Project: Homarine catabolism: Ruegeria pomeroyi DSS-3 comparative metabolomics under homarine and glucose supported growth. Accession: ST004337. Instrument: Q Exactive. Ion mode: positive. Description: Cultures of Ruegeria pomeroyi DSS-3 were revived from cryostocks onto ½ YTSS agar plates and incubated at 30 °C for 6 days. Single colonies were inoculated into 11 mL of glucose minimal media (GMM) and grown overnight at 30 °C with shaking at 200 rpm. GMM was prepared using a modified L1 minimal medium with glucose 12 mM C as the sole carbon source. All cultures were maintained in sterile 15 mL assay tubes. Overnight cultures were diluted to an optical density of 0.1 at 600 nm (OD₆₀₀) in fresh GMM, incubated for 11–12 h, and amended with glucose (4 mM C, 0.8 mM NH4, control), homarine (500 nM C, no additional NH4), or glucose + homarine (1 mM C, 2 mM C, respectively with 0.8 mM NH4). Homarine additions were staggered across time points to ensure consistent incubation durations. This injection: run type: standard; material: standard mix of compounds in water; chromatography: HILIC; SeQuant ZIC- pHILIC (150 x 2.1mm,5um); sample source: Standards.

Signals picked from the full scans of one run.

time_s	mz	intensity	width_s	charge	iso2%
715	382.0828	8.7e4	13	-	-
715	492.3236	2.7e4	175	-	-
715	476.1616	2.5e4	10	-	-
715	404.1763	2.4e4	12	-	-
715	238.0524	2.4e4	11	-	-
715	212.0741	2.4e4	15	-	-
715	98.0969	2.2e4	29	-	-
715	592.1667	2.1e4	10	-	-
716	177.9937	2.2e4	16	-	-
716	498.1308	2.2e4	8	-	-
717	265.0453	2.4e4	8	-	-
717	359.1311	2.4e4	9	-	-
718	60.0582	2.3e5	5	-	-
718	532.1426	1.2e5	10	-	-
718	265.0798	1.1e5	17	-	-
718	284.0326	4.5e4	22	-	-
718	86.0970	3.7e4	39	-	-
718	179.0278	3.2e4	12	-	-
718	352.2594	2.8e4	51	-	-
718	221.0885	2.8e4	14	-	-
718	228.0372	2.7e4	14	-	-
718	185.0706	2.7e4	17	-	-
718	125.0000	2.5e4	15	-	-
718	222.0291	2.1e4	16	-	-
719	206.0554	2.2e5	20	1	-
719	262.0508	1.6e5	16	-	-
719	94.5459	4.7e4	13	-	-
719	151.0968	2.5e4	23	-	-
720	167.1544	3.6e4	131	-	-
720	287.0617	3.1e4	13	-	-
721	351.1098	5.2e4	8	-	-
721	169.0407	4.4e4	11	-	-
721	373.0917	3.3e4	9	-	-
721	98.9847	2.7e4	20	-	-
721	373.0791	2.7e4	10	-	-
721	179.0540	2.2e4	23	-	-
721	524.0991	2.2e4	9	-	-
722	401.1135	1.1e5	8	-	-
722	230.0058	8.2e4	10	-	-
722	126.0221	4.5e4	12	-	-
722	357.0496	3.8e4	6	-	-
722	256.2635	2.4e4	51	-	-
723	97.9918	2.3e5	4	-	-
723	205.9998	1.4e5	12	-	-
723	231.0398	1.4e5	10	1	-
723	272.0664	1.0e5	11	-	-
723	212.0077	9.8e4	9	-	-
723	357.0621	8.1e4	9	-	-
723	335.0801	7.1e4	9	-	-
723	238.0670	4.6e4	15	-	-
723	219.0227	4.0e4	17	-	-
723	271.0322	3.3e4	12	-	-
723	197.0409	3.1e4	13	-	-
723	417.0873	2.8e4	7	-	-
723	115.1233	7.1e4	80	-	-
723	74.0244	3.3e4	18	-	-
723	231.0522	3.1e4	10	-	-
723	436.0988	2.3e4	10	-	-
723	183.0782	2.2e4	36	-	-
724	94.5461	5.1e4	7	-	-
724	90.0378	2.9e4	16	-	-
724	288.0438	2.8e4	12	-	-
724	152.0819	2.4e4	7	-	-
725	88.0399	7.4e4	37	-	-
726	60.0582	2.5e5	10	-	-
726	147.9838	2.6e4	139	-	-
726	343.1395	2.4e4	10	-	-
727	208.1085	9.9e4	15	-	-
727	209.1008	4.9e4	17	-	-
727	234.1560	2.7e4	13	-	-
727	95.0496	2.5e4	11	-	-
727	279.0139	2.3e4	6	-	-
727	354.0402	2.1e4	13	-	-
728	145.0860	1.7e5	17	-	-
728	244.0044	4.6e4	7	-	-
728	349.0663	3.0e4	5	-	-
728	330.0216	3.0e4	5	-	-
728	307.0178	2.2e4	7	-	-
729	178.0087	4.4e4	17	-	-
729	373.1804	2.2e4	8	-	-
730	271.0583	8.3e4	15	-	-
730	332.0584	7.5e4	19	-	-
730	296.0227	3.6e4	11	-	-
730	313.0262	3.0e4	23	-	-
730	224.0199	2.4e4	7	-	-
730	153.0909	2.4e4	44	-	-
730	261.0159	2.4e4	8	-	-
731	136.0428	1.7e5	20	-	-
731	291.0443	1.6e5	19	-	-
731	127.0729	8.2e4	60	-	-
731	133.0973	5.2e4	12	-	-
731	117.0549	5.1e4	14	-	-
731	198.1490	3.3e4	49	-	-
731	343.2955	3.1e4	54	-	-
731	134.0272	3.0e4	14	-	-
732	60.0582	2.4e5	7	-	-
732	116.0709	2.2e5	14	-	-
732	200.1031	1.5e5	13	-	-
732	114.0553	1.3e5	12	-	-
732	338.0808	8.9e4	10	-	-
732	431.0402	3.8e4	14	-	-
732	95.0494	2.3e4	4	-	-
733	177.1001	9.4e4	13	-	-
733	270.0661	7.6e4	17	-	-
733	239.0989	7.6e4	14	-	-
733	94.5459	5.9e4	7	-	-
733	409.0583	5.2e4	15	1	34
733	220.0669	5.1e4	14	-	-
733	280.1254	5.1e4	10	-	-
733	160.0735	4.7e4	10	-	-
733	88.0221	4.6e4	20	-	-
733	161.1285	3.4e4	51	-	-
733	283.0093	2.4e4	14	-	-
734	70.0659	1.9e5	16	-	-
734	115.0869	1.2e5	12	-	-
734	316.0989	9.5e4	9	-	-
734	141.0659	4.9e4	17	-	-
734	456.0949	3.8e4	7	-	-
734	274.0407	3.7e4	10	-	-
734	130.0976	3.0e4	14	-	-
734	265.0090	2.6e4	9	-	-
734	222.1125	2.5e4	64	-	-
734	107.0707	2.2e4	43	-	-
735	242.0349	7.5e4	14	-	-
735	296.9887	3.2e4	17	-	-
735	306.0239	3.0e4	13	-	-
735	158.0925	2.9e4	15	-	-
735	140.0374	2.7e4	21	-	-
735	73.5325	2.7e4	24	-	-
735	193.1588	2.2e4	34	-	-
735	124.0759	2.1e4	36	-	-
736	141.0003	4.8e4	5	-	-
736	392.2876	2.9e4	32	-	-
736	360.1805	2.1e4	82	-	-
736	277.0406	2.1e4	16	-	-
736	107.0608	2.1e4	16	-	-
737	263.0131	1.5e5	16	-	-
737	243.0270	1.0e5	18	-	-
737	381.0271	4.5e4	13	-	-
737	378.0586	2.2e4	14	-	-
737	189.1233	2.1e4	11	-	-
738	179.0486	2.7e4	22	-	-
738	211.1694	2.5e4	31	-	-
738	304.0270	9.2e4	18	-	-
738	403.0091	5.0e4	17	-	-
738	178.9717	3.7e4	21	-	-
738	363.0523	3.5e4	14	-	-
738	84.9118	2.2e4	30	-	-
739	60.0582	2.3e5	14	-	-
739	440.0524	3.8e4	13	1	-
739	179.0666	3.7e4	18	-	-
739	295.1013	3.3e4	21	-	-
739	561.0028	2.7e4	16	-	-
739	216.0665	2.5e4	16	-	-
739	415.0164	2.2e4	14	-	-
740	324.0353	5.8e4	19	-	-
740	384.0261	5.1e4	21	-	-
740	336.1152	3.4e4	15	-	-
740	284.9950	3.3e4	18	-	-
740	436.9970	3.1e4	17	-	-
740	299.0224	3.0e4	18	-	-
740	562.0043	2.6e4	11	-	-
740	184.0276	2.3e4	16	-	-
741	241.0669	1.9e5	18	1	16
741	415.0031	9.2e4	17	1	22
741	539.0368	9.0e4	16	1	39
741	246.0724	8.8e4	19	-	-
741	338.0152	7.2e4	18	-	-
741	218.0775	4.5e4	15	-	-
741	316.1883	4.3e4	26	-	-
741	401.0233	4.3e4	15	-	-
741	555.0118	3.7e4	16	-	-
742	177.0509	1.2e5	19	-	-
742	264.0829	9.7e4	19	-	-
742	200.0405	8.0e4	18	-	-
742	211.0383	4.1e4	13	-	-
742	67.0424	3.1e4	63	-	-
742	378.0336	3.1e4	15	-	-
743	182.0298	1.6e5	17	-	-
743	281.0118	1.4e5	19	-	-
743	421.0206	1.3e5	18	1	15
743	316.0341	1.0e5	16	1	-
743	393.0339	4.3e4	13	-	-
744	239.0340	1.8e5	19	1	-
744	399.0259	1.6e5	16	1	-
744	377.0566	9.2e4	14	-	-
744	259.0300	7.6e4	17	-	-
744	198.0075	6.8e4	21	-	-
744	141.0005	5.7e4	13	-	-
744	204.0245	3.2e4	17	-	-
744	123.0555	2.7e4	30	-	-
744	427.0340	2.3e4	7	-	-
744	141.0159	2.1e4	10	-	-
745	205.0459	8.9e4	19	-	-
745	303.0063	5.7e4	20	-	-
745	275.0075	5.3e4	16	-	-
745	261.1210	5.0e4	23	-	-
745	462.0345	3.7e4	21	-	-
745	328.0514	3.2e4	12	-	-
745	449.0157	2.4e4	12	-	-
